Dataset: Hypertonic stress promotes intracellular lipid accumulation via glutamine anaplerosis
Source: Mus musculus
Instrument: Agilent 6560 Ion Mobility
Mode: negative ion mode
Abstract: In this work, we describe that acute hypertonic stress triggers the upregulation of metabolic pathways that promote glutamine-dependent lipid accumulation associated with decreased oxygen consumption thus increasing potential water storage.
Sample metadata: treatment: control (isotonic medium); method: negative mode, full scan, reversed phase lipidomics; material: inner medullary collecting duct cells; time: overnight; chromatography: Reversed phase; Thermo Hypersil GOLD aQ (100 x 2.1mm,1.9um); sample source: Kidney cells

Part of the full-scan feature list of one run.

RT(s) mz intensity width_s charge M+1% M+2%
750 1484.148 3.0e4 6 - - -
751 746.513 2.4e6 8 - - -
751 714.508 7.7e5 18 1 43 16
751 1478.057 9.0e4 7 - - -
751 814.501 2.4e4 8 - - -
752 1504.072 7.8e4 10 1 116 -
753 861.550 1.3e6 13 1 49 14
753 772.528 5.9e5 10 - - -
753 1446.052 4.5e4 15 1 95 47
754 1534.103 1.8e5 17 1 90 43
754 1593.093 5.1e4 10 1 102 -
754 1619.104 4.3e4 18 1 80 -
754 1530.088 2.3e4 10 - - -
755 747.518 2.1e6 11 - - -
755 568.494 2.3e5 7 1 37 8
757 802.560 4.3e6 21 1 46 12
757 1560.118 8.7e4 16 1 98 51
757 870.547 5.8e4 22 - - -
757 814.560 3.3e4 12 - - -
758 1506.088 7.4e4 10 1 64 -
758 784.544 4.4e4 10 1 49 -
758 1595.121 2.8e4 20 1 54 25
759 836.580 6.0e5 16 1 51 -
759 1531.094 3.5e4 14 1 120 80
759 1586.130 3.1e4 14 1 94 -
761 696.497 3.4e5 7 1 41 -
761 862.591 3.4e5 7 1 50 16
761 840.576 3.0e4 15 1 51 23
762 773.535 9.7e5 10 1 66 -
762 830.581 1.4e5 16 1 23 -
763 873.549 2.0e5 8 1 48 16
764 782.497 2.3e4 19 1 47 -
764 732.515 2.3e4 7 1 50 -
765 828.576 1.1e6 14 1 48 -
765 897.578 2.4e4 10 1 46 73
765 896.563 2.4e4 14 - - -
766 761.518 2.7e5 13 1 27 6
766 845.550 6.5e4 20 1 45 16
766 665.607 2.6e4 25 1 47 -
768 810.563 6.5e5 8 1 51 -
768 786.552 2.1e5 7 1 51 -
769 1563.162 2.9e4 7 1 95 -
769 816.517 2.5e4 11 1 60 -
770 764.542 1.3e5 8 1 45 -
770 1581.174 3.5e4 16 1 94 48
770 1529.147 3.4e4 12 - - -
771 748.529 2.2e6 12 1 48 -
771 1446.030 8.4e4 6 1 91 42
771 1472.046 7.2e4 8 1 98 -
771 1555.162 5.0e4 11 1 90 47
771 751.582 3.3e4 5 - - -
771 1513.124 3.0e4 13 1 108 77
771 1498.070 2.4e4 23 1 111 -
772 797.604 9.9e6 10 1 43 11
772 722.513 5.1e6 8 1 43 -
772 1475.116 3.6e5 6 1 87 42
772 1550.207 3.5e5 7 1 89 43
772 1501.131 1.5e5 9 1 93 46
772 865.593 9.5e4 11 1 54 18
772 737.581 7.3e4 10 1 45 13
772 1549.198 4.0e4 8 - - -
773 796.597 5.0e5 11 - - -
773 709.551 3.9e5 8 1 40 10
773 775.547 2.4e5 22 - - -
773 734.533 1.1e5 11 1 48 -
773 1640.165 3.0e4 10 1 91 52
773 1462.153 3.0e4 7 1 88 43
774 708.545 2.5e4 8 - - -
775 801.565 2.6e5 16 - - -
775 702.508 5.7e4 11 1 47 14
775 1543.149 4.0e4 11 1 94 -
776 790.554 5.9e5 12 1 46 -
776 878.591 2.6e5 8 1 55 -
776 663.572 6.0e4 7 1 49 -
776 1614.149 4.9e4 7 1 89 48
776 1504.144 3.8e4 16 - - -
776 1425.095 2.9e4 8 1 90 48
776 849.553 2.5e4 9 1 53 -
777 861.550 1.5e6 8 1 49 14
777 672.497 6.1e5 8 1 41 -
777 871.569 1.3e5 8 1 49 -
778 904.605 3.1e4 11 1 61 -
778 1591.196 2.7e4 9 1 91 54
779 750.543 1.0e6 11 1 44 13
779 816.575 3.0e5 13 1 49 15
779 786.532 2.0e5 14 1 48 -
779 728.523 7.2e4 18 1 45 17
779 1565.180 3.4e4 9 1 87 52
779 1545.145 2.5e4 14 - - -
780 812.581 1.5e6 9 1 48 13
780 724.528 1.0e6 8 1 44 11
780 591.571 7.3e4 25 1 42 20
780 795.530 4.6e4 7 1 58 -
780 1518.120 3.4e4 9 1 88 58
780 1492.103 2.4e4 9 1 116 80
781 838.596 1.1e6 10 1 51 15
781 864.611 2.0e5 10 1 66 22
781 821.551 7.6e4 12 1 46 17
781 648.497 2.8e4 8 1 42 84
782 787.548 9.8e4 15 - - -
783 582.510 3.5e6 7 1 37 8
783 536.504 2.3e5 7 1 38 7
783 913.580 1.8e5 11 1 55 18
783 165.019 3.7e4 17 - - -
783 687.496 2.8e4 8 - - -
784 736.549 8.5e5 10 1 43 11
784 760.528 6.3e5 31 - - -
784 761.542 3.1e5 16 - - -
784 674.511 2.5e5 9 1 38 14
784 847.569 9.2e4 13 1 53 20
784 572.481 3.9e4 8 1 40 37
784 827.582 3.7e4 21 - - -
785 599.500 5.2e4 8 1 41 -
786 740.523 4.1e5 9 1 46 -
787 887.565 4.2e6 8 1 50 14
787 700.526 1.5e5 15 - - -
787 710.513 9.1e4 8 1 46 -
787 608.526 4.4e4 10 1 42 -
788 698.512 3.4e5 18 1 46 -
788 1605.128 6.5e4 9 1 90 48
788 955.551 6.1e4 8 1 50 16
790 581.526 6.8e4 11 - - -
790 832.570 2.6e4 7 1 53 -
791 621.582 6.1e4 14 1 47 -
791 666.509 3.1e4 23 1 50 -
791 862.591 2.3e4 16 - - -
792 1410.845 5.6e4 7 1 77 35
793 875.566 8.9e4 8 1 50 18
793 701.528 7.6e4 14 1 58 21
793 1436.860 2.7e4 8 1 86 37
794 762.565 3.0e6 15 1 45 12
794 880.606 3.2e5 6 1 57 16
794 792.554 2.7e5 8 1 50 18
794 842.591 4.8e4 17 1 52 19
794 1480.126 4.5e4 13 1 96 -
794 906.620 2.4e4 7 1 60 -
794 922.578 2.3e4 7 1 52 -
795 854.591 1.0e6 7 1 51 16
795 788.581 9.4e5 11 1 49 14
795 733.546 2.0e5 6 1 49 12
795 1484.102 1.0e5 7 1 89 46
795 834.527 6.1e4 6 1 48 -
795 1534.093 5.0e4 6 1 99 -
795 1510.117 4.6e4 8 1 99 -
795 1572.152 3.5e4 8 1 100 73
795 800.578 3.2e4 7 - - -
795 1576.137 3.1e4 6 1 108 63
795 1506.140 2.8e4 11 1 102 -
795 640.624 2.6e4 9 1 47 -
795 826.593 2.5e4 12 - - -
795 1598.164 2.4e4 9 1 89 50
796 766.539 3.8e6 6 1 46 12
796 837.551 3.1e4 6 - - -
797 1526.115 2.1e5 6 1 98 51
797 1522.139 1.5e5 7 1 93 45
797 759.562 7.5e4 9 - - -
797 1500.099 4.3e4 6 1 91 -
797 1614.165 4.2e4 7 1 106 -
797 1496.121 3.7e4 6 1 89 47
798 778.560 1.8e6 8 1 45 12
798 1548.154 8.3e4 7 1 96 47
798 1552.130 4.5e4 7 1 89 52
798 901.581 4.3e4 9 1 52 19
799 1538.135 1.8e5 7 1 97 49
800 804.577 1.4e7 11 1 48 12
800 1564.152 7.9e5 9 1 96 49
800 872.563 9.6e4 13 1 58 -
800 1450.082 2.9e4 7 1 86 45
801 863.565 7.3e5 10 1 49 14
801 1623.140 5.3e4 8 1 91 51
801 787.534 2.4e4 39 - - -
802 716.523 2.8e6 8 1 41 10
802 1476.099 2.9e5 8 1 91 44
802 1434.068 2.8e4 10 1 89 43
803 774.544 3.7e5 8 - - -
803 584.525 7.4e4 8 1 39 -
803 1535.130 4.1e4 8 - - -
803 654.531 2.5e4 8 1 47 -
804 1590.167 4.5e5 9 1 95 50
804 1502.114 2.5e5 7 1 92 44
804 1460.081 3.5e4 10 1 83 45
805 830.592 5.8e6 10 1 48 13
805 742.539 1.9e6 8 1 44 14
805 775.550 4.4e5 10 - - -
805 1616.181 1.2e5 8 1 96 50
805 1529.132 8.6e4 8 1 50 22
805 686.512 4.3e4 7 1 42 -
805 1649.154 3.2e4 9 1 97 55
805 1561.152 2.4e4 8 - - -
806 775.591 2.9e5 8 - - -
806 664.513 5.8e4 15 1 40 -
806 898.578 5.5e4 25 1 59 21
806 1536.138 4.4e4 11 - - -
808 1327.077 6.1e4 9 - - -
809 1356.102 4.8e5 9 1 86 40
809 1294.066 4.1e5 8 1 86 38
809 801.606 4.9e4 8 - - -
809 1318.066 2.4e4 10 1 95 -
810 1382.118 5.3e5 9 1 88 41
810 1302.071 3.0e5 8 1 83 -
810 1268.050 2.7e5 8 1 81 38
811 596.531 2.5e7 16 - - -
811 550.521 3.8e6 10 1 37 7
811 1328.085 1.2e5 8 1 80 52
811 1148.052 1.0e5 7 1 78 35
812 597.532 2.3e7 12 1 27 4
812 248.972 1.8e5 8 1 3 -
813 1276.055 3.8e5 6 1 86 39
813 586.497 1.9e5 13 1 38 39
813 613.516 1.8e5 15 1 43 9
813 1408.131 4.2e4 9 1 81 44
813 1366.120 3.2e4 10 1 77 38
814 1304.080 1.2e5 12 1 59 27
815 724.529 7.3e5 8 1 46 -
815 801.575 1.5e5 8 1 56 -
816 792.564 8.0e4 14 1 47 -
816 165.019 7.1e4 29 1 9 -
816 1340.085 3.7e4 12 1 80 43
817 889.581 7.9e5 9 1 52 16
817 812.575 1.4e5 11 1 53 -
817 864.609 1.3e5 13 1 53 -
817 873.581 5.2e4 9 1 49 -
817 827.591 3.0e4 11 - - -
818 1320.078 2.8e4 18 1 91 42
818 746.534 2.4e4 22 - - -
819 880.605 3.8e4 10 1 54 -
819 1574.144 2.8e4 14 1 100 -
819 1548.132 2.6e4 13 1 93 -
820 776.566 5.4e5 10 1 51 -
820 803.586 4.0e4 25 - - -
821 712.528 2.7e4 9 1 45 -
821 1562.151 2.4e4 16 1 95 -
822 788.546 1.5e6 16 1 45 13
822 915.595 9.7e4 9 1 57 17
822 810.526 5.2e4 23 1 51 -
822 818.532 4.8e4 7 1 52 -
822 1537.138 4.1e4 11 1 83 -
822 747.559 3.6e4 9 1 49 -
823 750.544 2.2e6 7 1 45 -
823 768.554 5.9e5 10 1 49 -
823 529.462 4.1e4 6 1 39 -
823 1540.101 3.2e4 7 1 93 67
825 738.544 1.3e5 8 1 44 -
826 840.611 5.5e5 13 1 53 15
826 838.596 1.6e5 19 1 54 -
827 856.607 6.3e5 19 1 54 -
827 730.539 3.1e5 7 1 44 12
827 859.615 2.4e4 18 - - -
828 814.596 5.6e5 20 1 50 -
828 756.555 5.1e4 21 1 50 -
828 674.512 3.5e4 7 1 45 -
828 1452.077 2.3e4 8 1 87 -
829 1252.054 7.3e4 8 1 84 37
829 1486.119 5.4e4 10 1 93 49
829 1490.080 5.2e4 8 1 94 50
829 1512.133 4.9e4 14 1 93 -
829 1460.104 3.5e4 8 1 90 48
830 700.529 6.0e6 7 1 41 -
830 1402.062 1.6e5 6 1 88 42
830 1454.092 4.5e4 7 1 87 50
830 1496.126 4.5e4 11 1 85 -
830 707.655 3.9e4 19 1 46 -
830 1539.148 2.3e4 25 - - -
831 794.570 4.1e5 8 1 51 15
831 1428.077 8.3e4 7 1 94 52
831 849.584 4.2e4 11 1 51 20
832 726.544 1.6e6 11 1 45 -
832 1474.123 2.7e4 10 1 85 50
833 818.591 4.7e5 11 1 50 16
833 740.558 5.1e4 9 1 50 -
833 1444.107 5.0e4 7 1 93 -
833 766.565 2.6e4 7 1 49 -
833 1418.092 2.3e4 7 1 91 -
834 1470.115 4.5e4 13 1 96 -
834 875.600 4.0e4 14 1 59 23
835 844.606 1.8e5 12 1 50 17
835 676.528 7.9e4 7 1 41 15
835 1431.094 2.3e4 12 1 84 -
836 788.576 1.9e6 8 1 47 -
836 768.555 1.2e6 7 1 45 14
836 762.569 8.4e5 15 1 46 -
836 610.541 4.3e5 7 1 41 9
836 866.627 1.9e5 10 1 51 17
836 836.541 3.3e4 8 1 44 -
836 1532.145 2.7e4 9 1 93 -
837 702.543 1.5e6 9 1 39 10
837 882.621 1.6e5 16 1 53 17
837 633.618 1.1e5 13 1 44 -
837 1446.121 4.6e4 14 1 76 -
837 703.659 4.5e4 11 1 46 -
838 728.559 7.2e5 11 1 45 12
838 636.557 9.7e4 7 1 45 10
838 1514.143 2.6e4 19 1 87 -
839 1438.876 2.6e5 7 1 81 36
839 1464.892 2.2e5 8 1 81 36
839 828.611 6.2e4 10 1 55 -
839 777.564 5.8e4 6 - - -
839 860.599 3.8e4 12 1 56 91
841 1448.135 4.5e4 10 1 78 38
842 527.446 8.2e4 7 1 40 -
842 888.622 6.4e4 10 1 57 26
842 1534.165 5.5e4 10 1 97 -
842 1561.186 2.4e4 11 - - -
842 1602.197 2.4e4 9 1 98 -
844 764.581 2.6e6 10 1 42 11
844 1472.132 4.7e4 18 1 88 90
844 832.577 4.6e4 7 1 53 -
844 1484.158 3.3e4 9 1 92 48
845 790.597 7.4e6 11 1 46 11
845 761.578 8.9e5 7 - - -
845 1536.190 2.5e5 8 1 90 45
845 1510.175 1.7e5 8 1 83 43
845 858.589 1.3e5 7 1 49 -
845 1507.170 5.0e4 7 1 134 90
845 731.574 3.0e4 13 1 29 -
846 1562.204 5.9e4 12 1 94 49
847 816.612 9.6e5 19 1 49 15
847 787.593 2.9e5 8 - - -
847 663.628 7.7e4 11 1 50 15
847 782.570 7.3e4 8 1 46 16
848 752.560 7.0e5 9 1 46 -
848 609.557 7.6e4 11 1 48 14
848 891.596 5.7e4 13 1 50 18
848 1461.131 2.4e4 7 1 104 68
849 1498.142 5.7e4 10 1 94 66
849 718.538 2.7e4 7 1 42 -
849 1524.157 2.4e4 20 1 90 63
850 1490.138 5.3e5 7 1 94 45
850 1464.134 9.4e4 7 1 86 42
851 744.555 1.0e7 8 1 45 10
851 812.542 1.5e5 8 1 48 -
851 1516.162 9.7e4 8 1 96 48
852 917.611 4.3e4 10 1 59 23
852 870.622 2.3e4 10 - - -
854 1532.161 2.5e5 7 1 97 50
854 714.544 6.2e4 9 1 44 -
854 1558.174 4.7e4 13 1 100 65
854 800.624 4.1e4 7 1 55 -
854 852.656 2.9e4 7 1 58 -
855 778.575 2.6e5 14 1 48 -
855 1578.201 1.4e5 9 1 98 47
855 1552.186 4.2e4 9 1 94 46
855 826.640 2.8e4 8 1 56 -
856 755.577 1.1e5 16 - - -
856 1604.217 7.2e4 11 1 101 53
856 1542.176 3.0e4 14 1 87 46
857 806.591 3.3e5 11 1 50 14
858 832.608 1.1e7 13 1 48 13
858 1620.214 4.3e5 9 1 103 51
858 1646.228 8.6e4 13 1 102 54
858 1594.202 3.4e4 10 1 94 54
860 624.557 4.4e5 7 1 44 10
860 900.594 1.7e5 17 1 54 17
860 740.559 3.7e4 16 - - -
860 1540.166 2.9e4 13 1 92 -
860 1576.159 2.3e4 17 1 97 -
861 849.596 3.3e4 17 1 54 -
862 716.557 3.0e4 11 1 46 -
863 770.570 3.7e5 20 1 46 24
863 780.589 1.3e5 15 1 48 -
863 1591.232 5.0e4 9 1 94 52
863 1617.247 3.4e4 12 1 107 59
863 677.643 3.3e4 12 1 44 -
863 761.701 2.9e4 39 1 53 -
864 803.628 6.9e5 11 1 52 14
864 1643.264 2.8e4 11 1 111 59
865 858.623 1.1e6 23 1 52 15
866 829.643 4.8e5 15 1 55 16
866 855.659 4.3e5 13 1 56 17
866 742.572 3.2e4 15 1 44 -
869 796.585 2.7e5 8 1 48 15
869 733.704 3.2e4 38 1 55 -
870 884.637 1.3e5 26 1 53 18
870 926.609 3.5e4 24 - - -
871 842.627 3.0e5 15 1 51 16
872 1173.797 2.6e4 9 1 71 -
873 1219.802 8.6e4 8 1 72 29
874 1193.787 9.5e4 8 1 72 28
874 758.570 8.3e4 9 1 47 15
874 1147.781 3.0e4 8 1 78 -
874 802.562 2.7e4 37 - - -
876 702.543 3.3e4 8 1 47 -
876 1516.166 2.6e4 10 1 98 52
877 728.560 1.8e6 10 1 43 -
877 784.587 2.5e4 12 1 56 -
878 796.547 6.7e4 6 - - -
880 890.638 7.1e4 7 1 55 36
881 754.576 8.8e5 11 1 47 -
881 749.702 5.6e4 15 1 51 17
881 822.574 3.5e4 13 1 53 -
881 165.019 3.3e4 26 - - -
882 638.573 6.0e5 7 1 45 10
882 1466.909 5.5e5 9 1 83 38
882 690.604 4.4e5 7 1 50 13
882 704.559 6.2e4 8 1 42 21
882 592.569 2.6e4 7 1 42 -
884 664.588 4.8e5 9 1 46 11
884 868.642 7.9e4 39 1 59 -
885 745.706 4.4e4 11 1 53 -
886 730.575 1.0e6 11 1 43 12
